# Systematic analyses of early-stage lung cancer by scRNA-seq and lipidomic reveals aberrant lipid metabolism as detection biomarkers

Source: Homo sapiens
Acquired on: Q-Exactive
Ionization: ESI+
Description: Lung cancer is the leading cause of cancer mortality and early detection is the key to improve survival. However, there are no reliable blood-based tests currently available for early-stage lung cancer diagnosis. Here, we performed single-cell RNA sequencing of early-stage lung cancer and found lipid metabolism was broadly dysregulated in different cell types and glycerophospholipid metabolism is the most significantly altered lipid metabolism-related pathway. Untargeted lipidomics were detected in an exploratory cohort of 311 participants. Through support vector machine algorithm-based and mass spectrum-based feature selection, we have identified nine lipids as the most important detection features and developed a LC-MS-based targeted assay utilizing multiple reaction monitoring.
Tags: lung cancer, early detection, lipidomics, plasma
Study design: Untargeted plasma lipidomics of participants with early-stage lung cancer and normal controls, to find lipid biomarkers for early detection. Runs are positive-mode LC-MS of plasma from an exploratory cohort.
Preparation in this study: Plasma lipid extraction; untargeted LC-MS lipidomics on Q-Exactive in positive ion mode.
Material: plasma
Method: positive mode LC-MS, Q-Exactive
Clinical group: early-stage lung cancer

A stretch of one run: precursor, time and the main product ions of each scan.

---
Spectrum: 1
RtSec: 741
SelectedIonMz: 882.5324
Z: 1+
m_z: [71.0737,86.0971,87.1005,98.9847,104.1075,125.0002,184.0737,185.0773,186.0780,568.3396,604.5431,808.5838,809.5916,882.5413]
relInt: [2,20,1,1,2,11,100,8,2,1,1,3,3,3]

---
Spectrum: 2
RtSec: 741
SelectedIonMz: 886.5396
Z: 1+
m_z: [71.0736,86.0971,104.1076,125.0001,146.9818,184.0737,185.0772,186.0783,782.5627,827.5750,828.5774,850.5719,886.5477]
relInt: [2,20,3,11,1,100,5,2,1,3,4,2,5]

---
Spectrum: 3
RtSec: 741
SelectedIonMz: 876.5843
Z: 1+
m_z: [71.0737,86.0971,91.9299,98.9847,104.1076,125.0002,146.9824,184.0737,185.0775,876.5873]
relInt: [1,20,1,1,2,10,1,100,3,10]

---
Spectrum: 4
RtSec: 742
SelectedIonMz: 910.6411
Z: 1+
m_z: [71.0737,86.0971,91.9298,104.1076,125.0001,184.0737,185.0771,852.5893,853.5930]
relInt: [2,16,2,2,9,100,4,19,7]

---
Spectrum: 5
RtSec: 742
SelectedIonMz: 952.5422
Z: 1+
m_z: [71.0738,86.0971,87.1003,98.9846,104.1077,125.0002,184.0737,185.0771,186.0782,878.5894,914.5703,915.5698,952.5417]
relInt: [2,21,1,2,2,12,100,9,2,1,1,1,7]

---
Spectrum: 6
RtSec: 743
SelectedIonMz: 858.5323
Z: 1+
m_z: [60.0817,71.0737,86.0971,87.1003,91.9311,104.1076,125.0001,184.0737,185.0773,186.0785,784.5853,785.5889,786.5870,820.5714,821.5667,822.5610,858.5361]
relInt: [3,2,18,1,1,1,10,100,9,1,5,3,1,1,1,2,3]

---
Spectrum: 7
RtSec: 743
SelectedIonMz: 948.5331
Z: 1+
m_z: [71.0737,86.0971,98.9848,104.1075,125.0001,184.0473,184.0736,185.0772,876.5875,912.5627,913.5705,948.5305]
relInt: [2,19,2,2,12,1,100,4,2,3,1,9]

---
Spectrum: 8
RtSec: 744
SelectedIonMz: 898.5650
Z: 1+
m_z: [71.0736,86.0971,91.9295,95.0862,98.9850,104.1073,125.0002,146.9819,184.0737,185.0773,647.5004,679.5264,680.5313,715.5911,782.5682,803.5168,830.5664,831.5608,839.4839,840.5908,862.5848,898.5715]
relInt: [4,33,2,1,1,3,12,15,100,4,1,18,7,6,1,1,4,1,8,1,1,15]

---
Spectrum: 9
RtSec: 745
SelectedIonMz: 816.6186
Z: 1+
m_z: [60.0817,86.0971,91.9303,104.1076,125.0002,184.0736,185.0777,758.5701,759.5746]
relInt: [3,16,2,1,9,100,2,18,5]

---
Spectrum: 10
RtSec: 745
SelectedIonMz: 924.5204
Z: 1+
m_z: [71.0737,86.0971,98.9848,104.1075,125.0002,184.0736,185.0772,924.5248]
relInt: [2,19,1,2,12,100,6,13]

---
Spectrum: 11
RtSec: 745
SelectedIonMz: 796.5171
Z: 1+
m_z: [60.0816,67.0550,71.0737,79.0548,86.0971,87.1002,91.9336,95.0859,125.0000,139.0156,146.9822,162.9558,184.0737,185.0772,198.0894,737.4540,738.4521,796.5175]
relInt: [4,1,6,1,44,1,4,1,9,9,1,16,100,4,39,13,4,27]

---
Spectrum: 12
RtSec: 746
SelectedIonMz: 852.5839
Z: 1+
m_z: [60.0816,71.0733,86.0971,104.1073,125.0001,184.0736,185.0774,852.5883]
relInt: [4,1,18,1,10,100,2,12]

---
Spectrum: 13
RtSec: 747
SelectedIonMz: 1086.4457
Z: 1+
m_z: [81.0706,86.0972,87.1003,91.9310,98.9846,125.0001,184.0738,185.0774,1086.4470]
relInt: [1,25,1,1,4,14,100,6,23]

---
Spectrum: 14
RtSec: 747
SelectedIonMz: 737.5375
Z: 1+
m_z: [60.0816,86.0971,104.1076,125.0002,184.0736,185.0771,280.2635,554.4705,555.4731,678.4635,737.5363]
relInt: [3,15,4,8,100,3,3,14,3,1,4]

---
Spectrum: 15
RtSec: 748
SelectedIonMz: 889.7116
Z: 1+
m_z: [67.0549,71.0735,71.0863,81.0705,86.0971,91.9302,93.0702,95.0861,104.1074,109.1016,125.0001,132.9051,184.0737,185.0773,198.0896,629.5519,630.5595,758.5699,759.5705,832.5555]
relInt: [1,1,1,1,18,2,1,2,1,1,8,1,100,3,1,5,2,11,3,1]

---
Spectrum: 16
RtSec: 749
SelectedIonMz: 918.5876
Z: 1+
m_z: [71.0735,86.0971,104.1074,125.0001,184.0737,185.0768,918.5775]
relInt: [2,21,2,10,100,5,12]

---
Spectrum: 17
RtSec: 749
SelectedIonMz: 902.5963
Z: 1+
m_z: [71.0737,86.0971,87.0999,91.9326,98.9844,104.1073,125.0002,146.9817,184.0737,185.0772,902.6029]
relInt: [2,20,1,2,1,1,12,1,100,4,10]

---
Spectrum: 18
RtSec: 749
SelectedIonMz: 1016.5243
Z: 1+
m_z: [71.0737,86.0971,87.1000,98.9848,104.1071,125.0001,184.0736,185.0772,1016.5244]
relInt: [2,21,1,2,1,14,100,5,13]

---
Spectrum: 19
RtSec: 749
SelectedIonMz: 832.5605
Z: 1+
m_z: [60.0816,71.0737,86.0971,91.9301,104.1075,125.0002,184.0737,185.0772,544.3413]
relInt: [4,1,20,1,2,10,100,4,3]

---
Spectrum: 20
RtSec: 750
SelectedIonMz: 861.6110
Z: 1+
m_z: [60.0817,71.0738,86.0972,87.1003,98.9847,104.1075,125.0002,184.0737,185.0773,186.0784,784.5795,785.5844,786.5903]
relInt: [3,2,19,2,1,2,11,100,9,3,1,1,1]

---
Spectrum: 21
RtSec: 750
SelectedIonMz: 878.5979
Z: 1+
m_z: [71.0736,86.0971,91.9295,104.1076,125.0001,184.0737,185.0774,878.6001]
relInt: [2,17,1,2,10,100,5,9]

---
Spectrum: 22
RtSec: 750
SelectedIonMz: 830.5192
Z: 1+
m_z: [60.0816,71.0738,86.0971,104.1075,125.0002,146.9819,184.0737,185.0773,830.5240]
relInt: [3,2,20,1,10,2,100,4,9]

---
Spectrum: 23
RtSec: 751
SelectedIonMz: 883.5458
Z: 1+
m_z: [71.0736,86.0971,87.1003,91.9287,104.1072,125.0002,184.0737,185.0771,186.0779,808.5857,809.5905,810.6063,883.5457]
relInt: [1,19,2,1,1,11,100,9,3,2,2,2,2]

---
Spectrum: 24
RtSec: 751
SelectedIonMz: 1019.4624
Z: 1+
m_z: [71.0736,86.0971,87.0999,91.9279,91.9343,98.9847,104.1075,125.0001,184.0737,185.0773]
relInt: [2,23,1,2,1,2,1,14,100,6]

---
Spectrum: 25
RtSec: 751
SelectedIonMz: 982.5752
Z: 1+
m_z: [71.0734,86.0971,98.9848,104.1074,125.0002,184.0737,185.0772,923.5200,924.5259,925.5267]
relInt: [2,19,2,3,13,100,5,3,14,6]

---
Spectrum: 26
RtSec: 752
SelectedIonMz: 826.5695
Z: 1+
m_z: [60.0816,71.0738,86.0972,91.9312,104.1075,125.0002,184.0737,185.0772,826.5736]
relInt: [4,1,19,1,2,11,100,3,10]

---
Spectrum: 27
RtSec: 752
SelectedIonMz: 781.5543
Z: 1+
m_z: [60.0816,67.0550,71.0738,81.0707,86.0971,95.0861,104.1077,109.1015,125.0002,146.9820,184.0737,597.4866,598.4893,721.4807,722.4805,781.5546]
relInt: [3,2,2,2,23,2,1,1,9,14,100,3,2,2,2,7]

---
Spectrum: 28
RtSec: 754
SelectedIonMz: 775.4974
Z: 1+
m_z: [60.0816,67.0550,69.0707,71.0737,81.0706,83.0862,86.0971,87.1004,93.0705,95.0861,104.1075,109.1016,125.0002,184.0736,185.0773,337.2745,407.2744,408.2765,409.2145,703.5508,739.5232,775.5055]
relInt: [4,2,2,1,4,2,17,1,1,3,1,2,11,100,6,1,5,2,1,2,2,4]

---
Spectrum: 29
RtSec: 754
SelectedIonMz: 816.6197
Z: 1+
m_z: [60.0816,86.0971,91.9313,125.0001,184.0736,185.0770,758.5704,759.5732]
relInt: [3,16,2,9,100,3,16,5]

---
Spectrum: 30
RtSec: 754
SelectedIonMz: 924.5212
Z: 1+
m_z: [71.0738,86.0971,87.1001,98.9849,104.1072,125.0001,184.0736,185.0774,924.5246]
relInt: [2,20,1,2,1,12,100,5,14]

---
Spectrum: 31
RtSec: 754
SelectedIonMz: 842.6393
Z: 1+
m_z: [60.0816,86.0971,104.1075,125.0002,184.0737,185.0772,784.5867,785.5886]
relInt: [3,17,2,9,100,4,14,4]

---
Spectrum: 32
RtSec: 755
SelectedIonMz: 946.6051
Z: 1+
m_z: [71.0738,86.0972,87.1001,98.9847,104.1076,125.0002,146.9821,184.0737,185.0774,653.5121,946.5956]
relInt: [2,21,1,1,2,12,3,100,4,2,10]

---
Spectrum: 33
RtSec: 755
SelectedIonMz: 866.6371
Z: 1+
m_z: [60.0817,86.0971,91.9314,104.1079,125.0002,184.0736,185.0776,808.5860,809.5885]
relInt: [3,16,1,1,9,100,3,15,5]

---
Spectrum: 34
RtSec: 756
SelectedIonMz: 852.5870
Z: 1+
m_z: [60.0817,71.0739,86.0971,104.1076,125.0002,146.9820,184.0737,185.0775,597.4879,598.4865,793.4355,852.5895]
relInt: [3,2,21,2,10,8,100,4,3,1,1,5]

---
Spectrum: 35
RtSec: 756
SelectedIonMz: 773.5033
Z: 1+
m_z: [60.0816,67.0550,69.0708,81.0706,83.0863,86.0971,93.0703,95.0862,97.1016,109.1017,125.0002,184.0737,185.0776,198.0896,263.2376,337.2727,375.2486,405.2773,406.2813,407.2731,408.2802,738.5145]
relInt: [4,2,3,5,2,18,1,5,1,2,10,100,4,2,1,2,1,5,2,5,2,1]

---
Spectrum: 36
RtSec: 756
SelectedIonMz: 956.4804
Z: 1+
m_z: [71.0736,86.0971,87.1005,104.1077,125.0002,184.0737,185.0773,956.4843]
relInt: [2,22,2,1,14,100,8,12]

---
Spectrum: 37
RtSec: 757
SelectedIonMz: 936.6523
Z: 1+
m_z: [71.0735,86.0971,91.9274,91.9339,104.1074,125.0001,146.9818,184.0737,185.0775,877.5886,878.5988,879.6028]
relInt: [3,22,2,2,2,12,2,100,6,3,16,6]

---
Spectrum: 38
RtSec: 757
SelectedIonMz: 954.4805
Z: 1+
m_z: [71.0738,86.0971,87.1003,91.9308,98.9847,104.1074,125.0001,184.0737,185.0772,954.4861]
relInt: [2,19,1,3,2,3,11,100,6,9]

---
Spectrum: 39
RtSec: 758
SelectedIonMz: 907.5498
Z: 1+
m_z: [71.0735,86.0971,87.1002,88.1128,91.9289,104.1078,125.0001,146.9818,184.0737,185.0775,186.0788,629.5519,630.5503]
relInt: [2,22,1,1,2,2,12,2,100,9,1,2,2]

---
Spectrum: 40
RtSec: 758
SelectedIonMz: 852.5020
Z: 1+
m_z: [60.0816,71.0737,81.0706,86.0971,95.0861,104.1077,125.0001,146.9819,184.0736,185.0775,597.4860,598.4916,793.4329,852.5025]
relInt: [3,2,1,26,2,1,11,14,100,3,5,1,2,7]

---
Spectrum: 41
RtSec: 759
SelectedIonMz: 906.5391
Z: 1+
m_z: [71.0739,86.0971,87.1003,98.9846,104.1076,125.0001,146.9822,184.0736,185.0771,186.0785]
relInt: [2,20,1,2,2,11,2,100,8,1]

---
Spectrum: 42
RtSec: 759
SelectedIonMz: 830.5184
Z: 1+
m_z: [60.0816,71.0737,86.0971,91.9325,98.9845,104.1076,125.0001,146.9817,184.0735,185.0769,830.5244]
relInt: [4,1,19,1,1,2,10,1,100,4,10]

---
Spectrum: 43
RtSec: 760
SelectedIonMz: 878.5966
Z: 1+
m_z: [71.0737,86.0971,98.9846,104.1074,125.0001,184.0735,185.0771,878.6013]
relInt: [1,18,1,1,11,100,5,6]

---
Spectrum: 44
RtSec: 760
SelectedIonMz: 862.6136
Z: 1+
m_z: [60.0816,71.0736,71.0861,86.0971,87.1003,91.9322,95.0860,104.1075,125.0002,146.9822,184.0736,185.0770,186.0778,721.5229,862.6238]
relInt: [4,1,2,21,1,1,1,2,10,3,100,7,3,1,4]

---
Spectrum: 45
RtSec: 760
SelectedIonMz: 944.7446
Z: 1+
m_z: [67.0549,71.0735,71.0862,81.0705,85.1017,86.0971,95.0860,109.1018,121.0653,125.0001,146.9821,184.0737,185.0775,247.2057,291.2335,311.2950,312.2980,653.5121,807.5681,876.5833,877.5895,944.7328]
relInt: [2,2,5,2,2,22,1,1,1,13,12,100,6,1,1,45,5,4,3,2,2,15]

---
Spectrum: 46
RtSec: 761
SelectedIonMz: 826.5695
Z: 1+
m_z: [59.0612,60.0816,71.0737,86.0971,104.1078,125.0002,184.0736,185.0773,198.0891,826.5722]
relInt: [2,3,1,18,1,10,100,4,2,9]

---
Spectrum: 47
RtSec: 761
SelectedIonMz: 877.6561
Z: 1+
m_z: [71.0738,86.0971,98.9849,104.1076,125.0001,146.9821,184.0736,185.0770,877.6577]
relInt: [1,20,1,2,11,2,100,2,3]

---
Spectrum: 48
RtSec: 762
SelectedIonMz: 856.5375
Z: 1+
m_z: [60.0816,71.0737,86.0971,104.1074,125.0001,146.9819,184.0736,185.0772,856.5367]
relInt: [3,2,20,1,10,1,100,5,6]

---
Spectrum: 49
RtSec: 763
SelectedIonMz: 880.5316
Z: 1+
m_z: [71.0737,86.0971,87.1002,98.9845,104.1076,125.0002,146.9822,184.0736,185.0772,186.0782,880.5386]
relInt: [1,20,1,1,2,11,2,100,7,1,3]

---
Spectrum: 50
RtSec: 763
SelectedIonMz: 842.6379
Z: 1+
m_z: [60.0816,86.0971,91.9297,104.1074,125.0002,184.0736,185.0770,784.5852,785.5881]
relInt: [3,17,1,1,8,100,3,16,6]

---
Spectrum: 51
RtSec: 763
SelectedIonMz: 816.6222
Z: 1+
m_z: [60.0816,67.0549,69.0704,71.0736,79.0549,81.0706,86.0971,91.0547,91.9330,93.0705,95.0860,104.1074,107.0860,119.0855,125.0001,184.0736,185.0773,361.2742,362.2771,387.2886,758.5702,759.5720]
relInt: [3,2,1,1,2,2,17,1,2,2,2,2,1,1,9,100,4,7,1,1,16,5]

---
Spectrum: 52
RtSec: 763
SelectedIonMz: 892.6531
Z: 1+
m_z: [71.0738,86.0971,104.1075,125.0001,184.0736,185.0774,834.6057,835.6077]
relInt: [1,16,1,8,100,4,11,5]

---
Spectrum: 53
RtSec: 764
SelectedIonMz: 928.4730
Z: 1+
m_z: [71.0737,86.0971,98.9849,104.1075,125.0002,184.0737,185.0773,928.4720]
relInt: [2,20,2,2,12,100,6,11]

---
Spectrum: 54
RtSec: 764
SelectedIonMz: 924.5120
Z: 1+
m_z: [71.0738,86.0972,91.9330,98.9848,104.1078,125.0003,146.9821,184.0737,185.0774,544.3403,545.3443,673.5163,856.5846,857.5799,892.4663,893.4661,924.5256]
relInt: [2,21,1,1,2,12,4,100,4,5,1,3,5,2,3,1,7]

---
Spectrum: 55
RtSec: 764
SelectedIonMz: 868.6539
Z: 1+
m_z: [71.0739,86.0972,104.1076,125.0002,184.0737,185.0774,810.6017,811.6042]
relInt: [1,17,2,10,100,5,16,5]

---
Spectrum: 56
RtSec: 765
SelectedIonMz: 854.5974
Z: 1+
m_z: [60.0817,71.0738,86.0972,104.1077,125.0002,184.0737,185.0773,854.6077]
relInt: [4,1,17,2,11,100,4,9]

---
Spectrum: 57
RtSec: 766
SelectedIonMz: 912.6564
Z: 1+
m_z: [71.0737,86.0971,104.1077,125.0002,184.0737,185.0773,854.6042,855.6072]
relInt: [1,18,1,8,100,4,20,7]

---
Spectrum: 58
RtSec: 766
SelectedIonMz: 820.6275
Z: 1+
m_z: [60.0817,71.0737,86.0971,87.1000,104.1075,125.0002,146.9821,184.0737,185.0773,820.6219]
relInt: [3,1,20,1,2,11,2,100,6,7]

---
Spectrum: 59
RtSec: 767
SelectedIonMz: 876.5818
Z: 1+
m_z: [67.0551,69.0704,71.0738,71.0864,73.0613,81.0706,86.0971,91.9317,95.0862,104.1074,109.1014,125.0002,146.9820,184.0737,185.0768,657.5432,658.5471,781.5327,817.5133,818.5139,876.5874]
relInt: [2,1,3,2,1,3,31,1,3,1,2,9,22,100,1,22,7,2,6,2,23]

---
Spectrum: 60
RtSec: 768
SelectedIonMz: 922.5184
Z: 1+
m_z: [71.0737,86.0971,104.1074,125.0001,146.9820,184.0737,185.0772,186.0784,922.5239]
relInt: [2,22,2,10,1,100,6,2,8]

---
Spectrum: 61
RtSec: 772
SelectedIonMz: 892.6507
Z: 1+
m_z: [71.0738,86.0971,104.1076,125.0002,184.0737,185.0773,760.5776,834.6022,835.6056]
relInt: [2,18,1,10,100,4,1,16,6]

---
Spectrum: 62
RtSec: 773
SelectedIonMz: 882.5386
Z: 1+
m_z: [71.0738,86.0971,87.1004,91.9318,104.1075,125.0002,184.0737,185.0773,186.0779,882.5344]
relInt: [2,20,1,1,2,11,100,7,1,6]

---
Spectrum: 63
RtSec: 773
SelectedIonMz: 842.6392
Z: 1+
m_z: [60.0816,67.0549,71.0736,81.0705,86.0971,91.9295,93.0704,95.0859,104.1075,125.0003,146.9820,184.0737,185.0771,387.2903,783.5618,784.5862,785.5873]
relInt: [3,2,2,2,18,2,1,2,2,8,3,100,4,3,1,11,4]
